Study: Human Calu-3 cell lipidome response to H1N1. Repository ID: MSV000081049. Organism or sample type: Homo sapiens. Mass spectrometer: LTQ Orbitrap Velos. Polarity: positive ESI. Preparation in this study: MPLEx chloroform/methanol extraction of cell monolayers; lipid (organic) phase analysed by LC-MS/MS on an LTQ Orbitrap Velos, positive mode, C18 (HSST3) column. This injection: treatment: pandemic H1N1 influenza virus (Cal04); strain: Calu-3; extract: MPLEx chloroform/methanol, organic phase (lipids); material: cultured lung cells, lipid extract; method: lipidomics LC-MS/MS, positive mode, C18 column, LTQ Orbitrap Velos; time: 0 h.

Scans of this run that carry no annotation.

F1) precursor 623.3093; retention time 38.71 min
#1 216.118 = 31
#2 242.187 = 32
#3 245.151 = 36
#4 271.170 = 69
#5 272.170 = 61
#6 273.188 = 58
#7 335.276 = 49
#8 336.227 = 91
#9 337.182 = 95
#10 378.055 = 47
#11 433.197 = 56
#12 434.122 = 183
#13 435.269 = 168
#14 509.184 = 28
#15 510.281 = 155
#16 511.222 = 316
#17 566.239 = 256
#18 567.275 = 1000

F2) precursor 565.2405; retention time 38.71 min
#1 104.106 = 87
#2 159.079 = 140
#3 193.039 = 92
#4 213.161 = 69
#5 215.140 = 442
#6 223.049 = 747
#7 241.059 = 96
#8 243.171 = 83
#9 271.202 = 606
#10 279.111 = 690
#11 297.122 = 69
#12 335.172 = 272
#13 377.086 = 141
#14 397.054 = 130
#15 424.380 = 118
#16 453.117 = 573
#17 509.178 = 1000
#18 565.239 = 408

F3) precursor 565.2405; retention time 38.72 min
#1 215.150 = 36
#2 241.172 = 24
#3 271.184 = 75
#4 279.111 = 45
#5 335.177 = 145
#6 371.052 = 24
#7 423.431 = 39
#8 424.511 = 76
#9 453.210 = 64
#10 509.232 = 1000
#11 546.430 = 119
#12 547.417 = 230
#13 548.419 = 50

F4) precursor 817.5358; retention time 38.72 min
#1 138.852 = 38
#2 152.884 = 45
#3 163.109 = 208
#4 184.070 = 625
#5 185.075 = 62
#6 216.027 = 42
#7 219.171 = 1000
#8 236.211 = 51
#9 339.281 = 49
#10 465.194 = 35
#11 513.349 = 43
#12 632.591 = 44
#13 728.294 = 43
#14 804.798 = 38

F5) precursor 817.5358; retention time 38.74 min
#1 184.078 = 50
#2 457.186 = 105
#3 459.340 = 203
#4 465.458 = 44
#5 470.371 = 50
#6 479.245 = 201
#7 481.271 = 166
#8 538.393 = 47
#9 576.401 = 902
#10 632.395 = 1000
#11 688.421 = 361
#12 732.375 = 44
#13 757.649 = 74
#14 758.800 = 59
#15 773.663 = 72
#16 787.241 = 42
#17 799.436 = 52
#18 800.734 = 87

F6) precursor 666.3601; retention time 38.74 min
#1 184.071 = 44
#2 215.139 = 32
#3 223.049 = 47
#4 271.202 = 81
#5 279.110 = 104
#6 335.172 = 93
#7 433.148 = 83
#8 453.116 = 87
#9 509.177 = 405
#10 565.239 = 109
#11 621.301 = 1000

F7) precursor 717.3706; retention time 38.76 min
#1 124.999 = 24
#2 159.079 = 22
#3 161.094 = 38
#4 163.110 = 140
#5 175.074 = 22
#6 177.088 = 81
#7 179.104 = 54
#8 184.071 = 509
#9 185.075 = 27
#10 203.141 = 28
#11 217.156 = 164
#12 219.171 = 1000
#13 220.094 = 47
#14 263.100 = 32
#15 285.241 = 41
#16 313.268 = 40
#17 482.188 = 25

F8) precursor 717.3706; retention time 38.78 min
#1 184.089 = 727
#2 217.171 = 646
#3 219.165 = 549
#4 405.247 = 659
#5 433.363 = 575
#6 482.237 = 920
#7 503.407 = 588
#8 522.238 = 507
#9 619.411 = 302
#10 632.203 = 353
#11 633.390 = 249
#12 644.414 = 536
#13 657.477 = 389
#14 658.492 = 285
#15 686.947 = 197
#16 698.801 = 314
#17 699.596 = 1000
#18 700.553 = 885

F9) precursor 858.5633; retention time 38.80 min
#1 184.086 = 500
#2 185.078 = 155
#3 481.476 = 117
#4 532.363 = 140
#5 534.486 = 117
#6 602.385 = 134
#7 672.595 = 167
#8 673.853 = 1000
#9 675.344 = 118
#10 695.589 = 135
#11 723.627 = 182
#12 771.466 = 978
#13 799.650 = 237
#14 802.719 = 192
#15 814.501 = 179
#16 840.066 = 245
#17 840.718 = 589
#18 841.454 = 263

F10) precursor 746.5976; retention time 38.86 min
#1 184.025 = 1000
#2 339.379 = 29
#3 547.512 = 76
#4 561.559 = 35
#5 605.702 = 185
#6 648.642 = 24
#7 703.637 = 35
#8 728.505 = 114
#9 729.585 = 65

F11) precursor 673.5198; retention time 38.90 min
#1 183.997 = 1000
#2 472.146 = 21
#3 489.458 = 22
#4 490.575 = 23
#5 557.542 = 22
#6 588.263 = 32
#7 613.310 = 57
#8 614.464 = 328
#9 615.443 = 43
#10 617.370 = 24
#11 624.188 = 28
#12 655.484 = 269
#13 656.400 = 53

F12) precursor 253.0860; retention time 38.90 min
#1 95.084 = 140
#2 98.983 = 61
#3 108.925 = 1000
#4 109.100 = 135
#5 116.967 = 720
#6 123.079 = 55
#7 123.116 = 101
#8 126.936 = 135
#9 132.961 = 299
#10 133.100 = 51
#11 150.954 = 184
#12 150.971 = 70
#13 168.982 = 689
#14 193.001 = 83
#15 195.034 = 224
#16 196.165 = 111
#17 229.921 = 335
#18 239.915 = 103

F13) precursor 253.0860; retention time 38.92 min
#1 97.085 = 44
#2 137.147 = 52
#3 141.183 = 67
#4 169.086 = 103
#5 174.905 = 56
#6 177.189 = 101
#7 183.238 = 33
#8 185.163 = 32
#9 193.074 = 462
#10 195.016 = 1000
#11 197.219 = 123
#12 200.077 = 38
#13 207.189 = 140
#14 210.138 = 55
#15 211.070 = 890
#16 217.241 = 247
#17 235.167 = 973
#18 236.139 = 102

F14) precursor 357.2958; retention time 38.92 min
#1 90.946 = 27
#2 109.100 = 40
#3 115.037 = 570
#4 128.952 = 55
#5 186.194 = 25
#6 186.204 = 24
#7 190.181 = 26
#8 209.913 = 38
#9 219.112 = 33
#10 226.186 = 31
#11 227.922 = 129
#12 267.964 = 329
#13 285.009 = 36
#14 287.003 = 96
#15 298.844 = 37
#16 316.854 = 1000
#17 326.849 = 254

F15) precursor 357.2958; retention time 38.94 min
#1 114.940 = 352
#2 133.011 = 222
#3 175.158 = 20
#4 213.126 = 44
#5 226.979 = 214
#6 244.154 = 32
#7 245.165 = 1000
#8 269.047 = 56
#9 271.946 = 32
#10 285.119 = 38
#11 297.260 = 40
#12 315.112 = 78
#13 320.965 = 29
#14 323.245 = 28
#15 328.169 = 62
#16 329.200 = 64
#17 339.166 = 310
#18 340.106 = 210

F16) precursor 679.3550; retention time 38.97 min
#1 177.150 = 73
#2 184.017 = 65
#3 542.367 = 35
#4 567.231 = 59
#5 594.178 = 54
#6 600.690 = 37
#7 603.657 = 40
#8 609.347 = 96
#9 618.485 = 47
#10 619.516 = 171
#11 621.517 = 62
#12 623.382 = 73
#13 636.536 = 34
#14 647.372 = 53
#15 657.167 = 62
#16 660.827 = 155
#17 661.608 = 1000
#18 662.551 = 443

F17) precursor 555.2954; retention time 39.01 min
#1 387.110 = 177
#2 443.171 = 1000
#3 499.233 = 369

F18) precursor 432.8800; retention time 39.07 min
#1 208.840 = 76
#2 210.870 = 85
#3 318.873 = 125
#4 320.872 = 1000
#5 322.877 = 737
#6 377.112 = 28
#7 397.098 = 23
#8 415.093 = 114

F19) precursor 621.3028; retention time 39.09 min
#1 147.115 = 30
#2 159.078 = 39
#3 193.038 = 28
#4 213.160 = 42
#5 215.140 = 125
#6 223.049 = 166
#7 243.171 = 38
#8 271.202 = 212
#9 279.111 = 219
#10 295.105 = 24
#11 335.172 = 113
#12 377.087 = 42
#13 397.055 = 27
#14 433.148 = 270
#15 453.116 = 179
#16 509.178 = 378
#17 565.240 = 39
#18 621.301 = 1000

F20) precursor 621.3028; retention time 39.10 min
#1 215.113 = 40
#2 241.160 = 73
#3 271.162 = 125
#4 279.100 = 58
#5 335.172 = 169
#6 433.172 = 101
#7 453.182 = 37
#8 509.204 = 398
#9 565.241 = 1000
#10 565.915 = 30

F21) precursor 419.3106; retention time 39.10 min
#1 85.074 = 115
#2 127.083 = 504
#3 141.111 = 30
#4 149.018 = 42
#5 261.156 = 54
#6 275.088 = 1000
#7 289.048 = 73
#8 293.154 = 273

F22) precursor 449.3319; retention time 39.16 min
#1 197.196 = 74
#2 201.095 = 88
#3 243.024 = 195
#4 286.780 = 217
#5 356.701 = 161
#6 361.287 = 86
#7 369.449 = 87
#8 370.135 = 73
#9 377.361 = 105
#10 389.352 = 332
#11 391.302 = 135
#12 393.108 = 1000
#13 398.429 = 75
#14 414.288 = 77
#15 419.106 = 122
#16 421.356 = 76
#17 431.425 = 948
#18 432.298 = 333

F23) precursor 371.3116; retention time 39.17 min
#1 101.058 = 25
#2 111.043 = 52
#3 116.966 = 147
#4 118.982 = 23
#5 129.053 = 53
#6 159.013 = 27
#7 161.028 = 21
#8 192.895 = 25
#9 195.033 = 1000
#10 268.946 = 72
#11 285.005 = 23
#12 310.992 = 101
#13 329.003 = 107
#14 353.039 = 42
#15 355.065 = 27

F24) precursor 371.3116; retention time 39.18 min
#1 111.035 = 33
#2 128.979 = 245
#3 147.005 = 238
#4 195.039 = 65
#5 239.786 = 20
#6 241.089 = 284
#7 259.134 = 1000
#8 268.330 = 20
#9 295.083 = 29
#10 310.742 = 34
#11 313.060 = 29
#12 329.048 = 233
#13 353.183 = 138
#14 354.165 = 38
#15 355.055 = 348

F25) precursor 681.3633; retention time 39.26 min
#1 341.266 = 120
#2 349.408 = 123
#3 461.387 = 118
#4 487.730 = 194
#5 541.001 = 209
#6 558.759 = 120
#7 583.533 = 178
#8 607.486 = 224
#9 613.301 = 150
#10 619.181 = 127
#11 621.391 = 868
#12 622.825 = 203
#13 627.105 = 184
#14 637.217 = 157
#15 645.291 = 251
#16 663.496 = 1000
#17 664.394 = 590
#18 672.486 = 126

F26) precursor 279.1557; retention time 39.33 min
#1 123.118 = 30
#2 149.032 = 287
#3 153.193 = 44
#4 167.028 = 249
#5 175.031 = 36
#6 202.995 = 58
#7 205.008 = 1000
#8 207.235 = 39
#9 221.018 = 80
#10 223.222 = 71
#11 233.170 = 43
#12 235.245 = 39
#13 236.138 = 43
#14 236.992 = 67
#15 243.220 = 45
#16 251.169 = 35
#17 261.193 = 503
#18 262.110 = 64

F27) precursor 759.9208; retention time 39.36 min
#1 183.982 = 1000
#2 185.004 = 45
#3 281.032 = 66
#4 282.015 = 28
#5 429.097 = 32
#6 430.128 = 39
#7 431.181 = 25
#8 504.219 = 110
#9 505.144 = 34
#10 522.366 = 283
#11 605.709 = 42
#12 619.474 = 27
#13 699.771 = 25
#14 716.798 = 25
#15 741.649 = 69
#16 742.624 = 94

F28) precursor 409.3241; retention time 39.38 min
#1 127.091 = 54
#2 175.207 = 55
#3 238.272 = 47
#4 251.165 = 57
#5 261.193 = 103
#6 265.225 = 86
#7 297.279 = 58
#8 335.284 = 96
#9 349.225 = 178
#10 351.113 = 162
#11 363.289 = 49
#12 364.279 = 67
#13 364.920 = 71
#14 367.183 = 135
#15 373.347 = 78
#16 379.857 = 69
#17 391.309 = 1000
#18 400.490 = 155

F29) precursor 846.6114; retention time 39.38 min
#1 99.976 = 60
#2 184.070 = 1000
#3 224.884 = 65
#4 264.265 = 353
#5 265.267 = 313
#6 282.217 = 72
#7 310.699 = 67
#8 312.838 = 65
#9 402.245 = 76
#10 550.050 = 66
#11 583.507 = 64
#12 637.581 = 65
#13 663.488 = 311
#14 677.833 = 75
#15 689.593 = 79
#16 710.555 = 75
#17 742.330 = 63
#18 754.520 = 67

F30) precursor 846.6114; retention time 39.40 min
#1 184.094 = 38
#2 264.307 = 55
#3 369.141 = 46
#4 504.573 = 49
#5 506.721 = 42
#6 522.527 = 133
#7 628.389 = 105
#8 661.650 = 1000
#9 663.540 = 47
#10 749.050 = 36
#11 759.482 = 130
#12 761.529 = 110
#13 772.367 = 49
#14 782.587 = 41
#15 787.633 = 227
#16 815.412 = 36
#17 828.067 = 56
#18 828.828 = 218

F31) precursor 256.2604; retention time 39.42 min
#1 83.077 = 44
#2 112.138 = 65
#3 118.101 = 48
#4 127.030 = 58
#5 143.160 = 94
#6 156.091 = 63
#7 166.176 = 65
#8 167.210 = 46
#9 196.202 = 104
#10 197.247 = 118
#11 198.173 = 67
#12 211.148 = 138
#13 212.024 = 55
#14 214.067 = 172
#15 215.008 = 98
#16 220.165 = 195
#17 238.196 = 1000
#18 239.110 = 990

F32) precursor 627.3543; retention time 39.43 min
#1 90.018 = 46
#2 91.053 = 231
#3 117.068 = 1000
#4 193.097 = 80
#5 218.857 = 69
#6 243.281 = 63
#7 304.942 = 131
#8 348.869 = 147
#9 366.881 = 240
#10 450.970 = 487
#11 528.061 = 68

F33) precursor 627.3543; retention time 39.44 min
#1 221.109 = 117
#2 267.111 = 76
#3 309.199 = 114
#4 311.250 = 132
#5 323.223 = 103
#6 325.114 = 418
#7 341.324 = 510
#8 342.350 = 78
#9 429.306 = 643
#10 505.233 = 1000
#11 539.730 = 83
#12 541.845 = 189
#13 567.279 = 169
#14 571.319 = 80
#15 585.039 = 78
#16 609.621 = 187
#17 610.592 = 95
#18 617.833 = 90

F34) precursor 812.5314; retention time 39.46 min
#1 184.052 = 78
#2 207.988 = 834
#3 208.979 = 77
#4 550.482 = 68
#5 594.362 = 119
#6 605.653 = 884
#7 627.600 = 526
#8 673.219 = 58
#9 714.639 = 583
#10 725.645 = 1000
#11 737.492 = 103
#12 752.477 = 105
#13 753.608 = 204
#14 754.683 = 119
#15 756.320 = 88
#16 794.648 = 109
#17 795.630 = 67
#18 803.294 = 132

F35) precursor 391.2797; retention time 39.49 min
#1 71.058 = 71
#2 113.094 = 260
#3 148.952 = 803
#4 166.985 = 217
#5 261.079 = 274
#6 279.090 = 1000
#7 279.755 = 32
#8 373.231 = 43

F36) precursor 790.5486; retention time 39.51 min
#1 184.093 = 177
#2 314.135 = 57
#3 434.231 = 52
#4 462.380 = 46
#5 463.278 = 41
#6 591.441 = 67
#7 605.633 = 1000
#8 606.526 = 81
#9 645.080 = 70
#10 648.532 = 42
#11 649.518 = 96
#12 662.557 = 46
#13 731.524 = 98
#14 732.527 = 65
#15 772.290 = 106
#16 772.932 = 78
#17 773.779 = 97
#18 781.309 = 233

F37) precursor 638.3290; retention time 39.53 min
#1 311.235 = 80
#2 517.320 = 91
#3 519.351 = 63
#4 536.567 = 34
#5 541.226 = 31
#6 561.259 = 49
#7 563.283 = 33
#8 581.420 = 37
#9 582.476 = 194
#10 583.276 = 1000
#11 595.219 = 49
#12 603.169 = 31
#13 607.635 = 69
#14 612.227 = 45
#15 620.602 = 60
#16 621.336 = 188
#17 622.371 = 333
#18 630.689 = 50

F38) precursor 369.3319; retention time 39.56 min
#1 95.084 = 280
#2 97.100 = 154
#3 103.074 = 31
#4 109.100 = 235
#5 111.116 = 92
#6 121.099 = 25
#7 123.115 = 120
#8 125.131 = 24
#9 135.115 = 35
#10 137.131 = 46
#11 149.043 = 39
#12 149.130 = 31
#13 233.034 = 23
#14 261.064 = 35
#15 313.306 = 117
#16 324.321 = 129
#17 327.073 = 641
#18 369.331 = 1000

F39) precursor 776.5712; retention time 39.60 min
#1 184.048 = 983
#2 185.020 = 54
#3 279.123 = 56
#4 297.324 = 51
#5 355.380 = 72
#6 395.383 = 76
#7 485.398 = 89
#8 537.800 = 52
#9 591.488 = 320
#10 617.451 = 63
#11 635.508 = 64
#12 658.627 = 88
#13 663.737 = 103
#14 702.975 = 129
#15 714.887 = 55
#16 733.621 = 95
#17 758.659 = 1000
#18 759.614 = 116

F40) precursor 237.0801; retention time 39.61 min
#1 116.967 = 782
#2 134.977 = 103
#3 152.987 = 25
#4 195.033 = 1000
#5 237.080 = 72

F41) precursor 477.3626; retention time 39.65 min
#1 303.272 = 97
#2 307.261 = 70
#3 319.186 = 59
#4 383.419 = 122
#5 390.798 = 69
#6 392.929 = 93
#7 395.420 = 201
#8 417.201 = 198
#9 418.478 = 53
#10 421.306 = 170
#11 431.394 = 98
#12 433.188 = 91
#13 434.350 = 70
#14 441.299 = 201
#15 459.422 = 594
#16 460.402 = 1000
#17 468.328 = 130
#18 469.456 = 165

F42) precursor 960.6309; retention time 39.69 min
#1 516.690 = 134
#2 605.367 = 128
#3 700.608 = 164
#4 782.861 = 135
#5 803.018 = 155
#6 840.512 = 253
#7 851.383 = 148
#8 873.825 = 147
#9 875.556 = 1000
#10 902.613 = 273
#11 903.313 = 134
#12 924.724 = 331
#13 928.903 = 254
#14 942.154 = 543
#15 942.929 = 338
#16 943.806 = 459
#17 951.012 = 160
#18 951.808 = 208

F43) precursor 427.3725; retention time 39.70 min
#1 95.084 = 27
#2 101.059 = 543
#3 109.100 = 29
#4 111.043 = 1000
#5 129.053 = 583
#6 147.064 = 37
#7 194.993 = 57
#8 196.977 = 25
#9 210.988 = 51
#10 228.999 = 59
#11 263.055 = 53
#12 265.068 = 56
#13 279.049 = 26
#14 279.084 = 33
#15 281.065 = 52
#16 295.085 = 24
#17 297.062 = 24
#18 354.373 = 22

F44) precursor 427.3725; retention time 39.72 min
#1 111.053 = 29
#2 128.973 = 125
#3 141.180 = 38
#4 269.144 = 1000
#5 287.164 = 218
#6 409.323 = 53
#7 410.415 = 45

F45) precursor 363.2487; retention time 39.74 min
#1 99.059 = 238
#2 149.095 = 221
#3 195.151 = 22
#4 247.071 = 1000
#5 265.139 = 173
#6 271.323 = 32
#7 303.045 = 64
#8 307.175 = 39
#9 319.169 = 24
#10 327.197 = 34
#11 345.276 = 150
#12 346.341 = 25

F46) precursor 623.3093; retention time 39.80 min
#1 117.009 = 46
#2 184.071 = 147
#3 215.140 = 30
#4 223.049 = 34
#5 271.201 = 41
#6 272.206 = 65
#7 273.209 = 34
#8 279.111 = 34
#9 280.114 = 29
#10 378.090 = 36
#11 379.092 = 30
#12 433.150 = 38
#13 434.151 = 112
#14 435.153 = 117
#15 510.182 = 34
#16 511.183 = 78
#17 567.244 = 34
#18 623.308 = 1000

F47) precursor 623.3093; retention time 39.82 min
#1 184.057 = 30
#2 241.214 = 28
#3 243.212 = 25
#4 271.137 = 42
#5 272.276 = 80
#6 273.253 = 41
#7 279.224 = 25
#8 336.275 = 48
#9 337.287 = 51
#10 434.259 = 39
#11 435.314 = 66
#12 510.271 = 178
#13 511.180 = 261
#14 565.439 = 39
#15 566.354 = 245
#16 567.297 = 1000
#17 593.258 = 30
#18 605.330 = 42

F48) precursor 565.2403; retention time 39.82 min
#1 104.106 = 117
#2 117.008 = 327
#3 147.018 = 72
#4 159.079 = 75
#5 215.140 = 190
#6 223.049 = 345
#7 271.202 = 324
#8 279.111 = 347
#9 307.105 = 67
#10 321.024 = 85
#11 335.172 = 119
#12 363.167 = 93
#13 377.086 = 133
#14 397.053 = 101
#15 453.117 = 297
#16 479.166 = 65
#17 509.177 = 609
#18 565.239 = 1000

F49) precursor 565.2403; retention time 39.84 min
#1 241.201 = 25
#2 271.047 = 77
#3 279.095 = 42
#4 335.149 = 77
#5 371.018 = 152
#6 423.438 = 26
#7 424.401 = 37
#8 453.192 = 87
#9 504.667 = 45
#10 505.382 = 34
#11 506.694 = 38
#12 507.342 = 34
#13 509.205 = 1000
#14 509.933 = 36
#15 520.296 = 27
#16 546.469 = 153
#17 547.454 = 223
#18 548.282 = 186

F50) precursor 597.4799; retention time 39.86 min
#1 203.179 = 33
#2 219.182 = 33
#3 229.150 = 30
#4 269.217 = 95
#5 311.244 = 1000
#6 313.292 = 178
#7 403.166 = 32
#8 503.406 = 55
#9 521.358 = 78
#10 534.073 = 36
#11 537.307 = 79
#12 539.441 = 76
#13 541.284 = 52
#14 553.013 = 53
#15 579.321 = 128
#16 580.361 = 124
#17 588.332 = 35
#18 597.483 = 250

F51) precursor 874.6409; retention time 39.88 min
#1 494.177 = 46
#2 569.575 = 54
#3 589.666 = 56
#4 590.375 = 88
#5 689.720 = 1000
#6 754.911 = 64
#7 787.615 = 384
#8 788.572 = 73
#9 789.511 = 172
#10 794.678 = 66
#11 814.577 = 105
#12 815.801 = 56
#13 816.803 = 61
#14 833.372 = 46
#15 846.391 = 50
#16 856.733 = 175
#17 857.382 = 50
#18 865.545 = 144

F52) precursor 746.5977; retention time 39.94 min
#1 184.023 = 1000
#2 463.162 = 20
#3 482.358 = 24
#4 489.057 = 21
#5 547.396 = 46
#6 561.507 = 30
#7 605.646 = 217
#8 686.163 = 43
#9 687.417 = 27
#10 702.847 = 29
#11 703.610 = 26
#12 719.320 = 22
#13 728.363 = 65
#14 729.467 = 114
#15 730.199 = 28

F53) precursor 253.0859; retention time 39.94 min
#1 95.085 = 57
#2 108.925 = 491
#3 109.100 = 83
#4 116.966 = 333
#5 126.935 = 103
#6 132.961 = 205
#7 150.953 = 129
#8 150.971 = 56
#9 168.982 = 1000
#10 193.000 = 166
#11 195.033 = 382
#12 207.208 = 46
#13 211.028 = 132
#14 229.920 = 382
#15 235.126 = 55
#16 235.164 = 60
#17 235.200 = 65
#18 239.916 = 84

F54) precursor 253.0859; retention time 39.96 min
#1 95.106 = 21
#2 123.046 = 43
#3 137.085 = 22
#4 141.181 = 21
#5 169.107 = 101
#6 193.052 = 248
#7 194.922 = 1000
#8 197.150 = 51
#9 207.196 = 76
#10 209.096 = 22
#11 210.971 = 649
#12 217.148 = 206
#13 221.221 = 23
#14 225.055 = 47
#15 233.234 = 32
#16 235.123 = 896

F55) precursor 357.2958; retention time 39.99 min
#1 95.084 = 42
#2 115.037 = 514
#3 128.953 = 61
#4 175.019 = 31
#5 209.911 = 55
#6 227.922 = 629
#7 237.917 = 201
#8 267.965 = 272
#9 276.812 = 98
#10 286.807 = 70
#11 287.004 = 160
#12 296.986 = 33
#13 316.854 = 1000
#14 326.849 = 279
#15 335.955 = 31
#16 338.338 = 109
#17 339.341 = 574
#18 340.399 = 31

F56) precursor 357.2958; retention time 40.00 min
#1 113.126 = 86
#2 115.081 = 295
#3 133.047 = 150
#4 227.144 = 221
#5 245.134 = 1000
#6 247.283 = 31
#7 296.894 = 72
#8 301.207 = 28
#9 312.709 = 26
#10 321.386 = 28
#11 323.157 = 21
#12 329.325 = 49
#13 338.726 = 144
#14 339.332 = 364
#15 340.018 = 112

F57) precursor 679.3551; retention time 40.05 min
#1 184.028 = 451
#2 185.066 = 130
#3 319.271 = 64
#4 335.189 = 56
#5 388.136 = 168
#6 405.338 = 51
#7 473.370 = 50
#8 505.430 = 64
#9 603.657 = 82
#10 616.259 = 59
#11 618.528 = 51
#12 621.464 = 228
#13 633.640 = 57
#14 635.063 = 133
#15 643.518 = 93
#16 661.454 = 1000
#17 662.502 = 971
#18 670.956 = 87

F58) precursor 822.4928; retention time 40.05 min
#1 184.071 = 69
#2 219.171 = 48
#3 343.158 = 16
#4 386.163 = 611
#5 604.327 = 552
#6 639.492 = 15
#7 822.491 = 1000

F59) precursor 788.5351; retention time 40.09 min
#1 184.060 = 1000
#2 299.220 = 403
#3 399.165 = 106
#4 463.472 = 238
#5 485.404 = 360
#6 513.430 = 487
#7 522.269 = 124
#8 570.509 = 125
#9 603.652 = 805
#10 639.165 = 114
#11 647.612 = 327
#12 664.666 = 142
#13 728.397 = 306
#14 729.526 = 467
#15 730.397 = 114
#16 731.689 = 82
#17 770.719 = 586
#18 771.528 = 605

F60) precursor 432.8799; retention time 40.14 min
#1 208.876 = 80
#2 210.857 = 125
#3 212.857 = 20
#4 318.855 = 140
#5 320.835 = 1000
#6 321.894 = 26
#7 322.879 = 661
#8 377.058 = 45
#9 414.431 = 33
#10 415.250 = 93

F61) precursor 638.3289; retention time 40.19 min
#1 525.394 = 36
#2 526.322 = 34
#3 553.272 = 25
#4 578.373 = 20
#5 581.401 = 208
#6 582.323 = 1000
#7 620.415 = 53
#8 621.380 = 826
#9 622.024 = 75

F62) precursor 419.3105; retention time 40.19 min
#1 71.093 = 31
#2 127.075 = 362
#3 141.133 = 33
#4 148.945 = 72
#5 261.025 = 65
#6 275.063 = 1000
#7 289.152 = 55
#8 293.121 = 175
#9 401.304 = 25

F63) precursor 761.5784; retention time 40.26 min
#1 183.956 = 1000
#2 184.966 = 194
#3 281.005 = 36
#4 497.036 = 50
#5 502.468 = 65
#6 504.357 = 45
#7 505.267 = 46
#8 506.154 = 41
#9 522.391 = 68
#10 523.363 = 186
#11 576.560 = 96
#12 616.339 = 72
#13 619.963 = 43
#14 620.719 = 105
#15 712.370 = 85
#16 740.809 = 36
#17 743.426 = 147
#18 744.416 = 138

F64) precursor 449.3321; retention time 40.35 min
#1 151.175 = 36
#2 229.972 = 34
#3 239.264 = 34
#4 243.000 = 29
#5 251.093 = 29
#6 344.087 = 37
#7 353.274 = 35
#8 380.057 = 31
#9 389.256 = 64
#10 393.139 = 316
#11 404.089 = 37
#12 405.044 = 58
#13 413.263 = 33
#14 414.227 = 48
#15 431.244 = 332
#16 432.022 = 113
#17 433.039 = 38
#18 449.327 = 1000

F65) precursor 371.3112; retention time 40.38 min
#1 111.106 = 30
#2 129.015 = 246
#3 147.010 = 230
#4 195.012 = 69
#5 241.122 = 308
#6 259.155 = 1000
#7 268.969 = 23
#8 295.015 = 42
#9 311.167 = 41
#10 328.997 = 332
#11 330.113 = 21
#12 353.200 = 152
#13 354.278 = 45
#14 355.070 = 453

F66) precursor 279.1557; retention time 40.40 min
#1 111.107 = 32
#2 135.180 = 32
#3 149.059 = 216
#4 150.158 = 30
#5 167.055 = 320
#6 195.124 = 34
#7 201.222 = 28
#8 205.053 = 1000
#9 207.182 = 30
#10 219.080 = 46
#11 223.258 = 40
#12 230.966 = 37
#13 233.101 = 79
#14 236.141 = 36
#15 243.168 = 46
#16 251.108 = 27
#17 261.228 = 576
#18 262.145 = 43

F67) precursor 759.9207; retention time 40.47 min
#1 183.977 = 1000
#2 185.009 = 40
#3 281.093 = 52
#4 281.985 = 26
#5 421.276 = 31
#6 429.221 = 26
#7 431.227 = 22
#8 503.017 = 28
#9 504.083 = 78
#10 505.176 = 55
#11 522.429 = 111
#12 605.582 = 27
#13 619.661 = 35
#14 698.793 = 22
#15 700.582 = 38
#16 741.419 = 66
#17 742.490 = 132
#18 743.669 = 41

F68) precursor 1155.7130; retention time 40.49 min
#1 408.228 = 203
#2 413.305 = 500
#3 672.495 = 166
#4 795.663 = 336
#5 940.567 = 330
#6 945.804 = 441
#7 995.485 = 689
#8 1093.794 = 198
#9 1097.645 = 190
#10 1111.999 = 409
#11 1113.173 = 482
#12 1114.895 = 450
#13 1126.732 = 465
#14 1127.867 = 470
#15 1141.571 = 1000

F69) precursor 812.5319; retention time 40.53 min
#1 184.095 = 57
#2 207.919 = 854
#3 454.299 = 123
#4 520.383 = 59
#5 605.665 = 999
#6 627.639 = 382
#7 632.643 = 73
#8 672.918 = 75
#9 714.665 = 798
#10 715.453 = 66
#11 725.575 = 1000
#12 753.492 = 155
#13 754.696 = 138
#14 755.648 = 102
#15 756.477 = 410
#16 768.562 = 62
#17 784.832 = 57
#18 794.559 = 323

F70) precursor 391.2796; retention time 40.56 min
#1 113.152 = 287
#2 148.962 = 783
#3 167.044 = 184
#4 261.160 = 202
#5 279.083 = 1000
#6 373.305 = 47

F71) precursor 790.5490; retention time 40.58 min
#1 184.063 = 129
#2 434.205 = 47
#3 504.518 = 62
#4 591.418 = 44
#5 605.638 = 1000
#6 649.523 = 81
#7 685.681 = 73
#8 687.519 = 47
#9 692.962 = 55
#10 705.265 = 81
#11 731.558 = 296
#12 732.556 = 47
#13 747.640 = 61
#14 754.899 = 41
#15 760.877 = 58
#16 772.431 = 248
#17 773.625 = 232
#18 781.702 = 108

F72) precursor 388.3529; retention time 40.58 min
#1 95.084 = 17
#2 105.069 = 498
#3 122.095 = 777
#4 388.352 = 1000

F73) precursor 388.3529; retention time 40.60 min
#1 105.052 = 479
#2 122.041 = 1000
#3 186.072 = 31
#4 267.316 = 30
#5 268.079 = 21
#6 286.166 = 20
#7 303.115 = 27
#8 328.185 = 53
#9 344.275 = 22
#10 370.341 = 105
#11 371.305 = 540
#12 380.274 = 25

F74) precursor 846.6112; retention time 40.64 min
#1 183.955 = 59
#2 369.178 = 54
#3 475.262 = 57
#4 503.887 = 59
#5 580.244 = 83
#6 632.528 = 67
#7 644.423 = 56
#8 661.721 = 1000
#9 689.432 = 189
#10 726.962 = 107
#11 748.500 = 85
#12 759.612 = 108
#13 787.706 = 317
#14 802.577 = 84
#15 814.543 = 63
#16 815.268 = 53
#17 828.480 = 259
#18 829.172 = 59
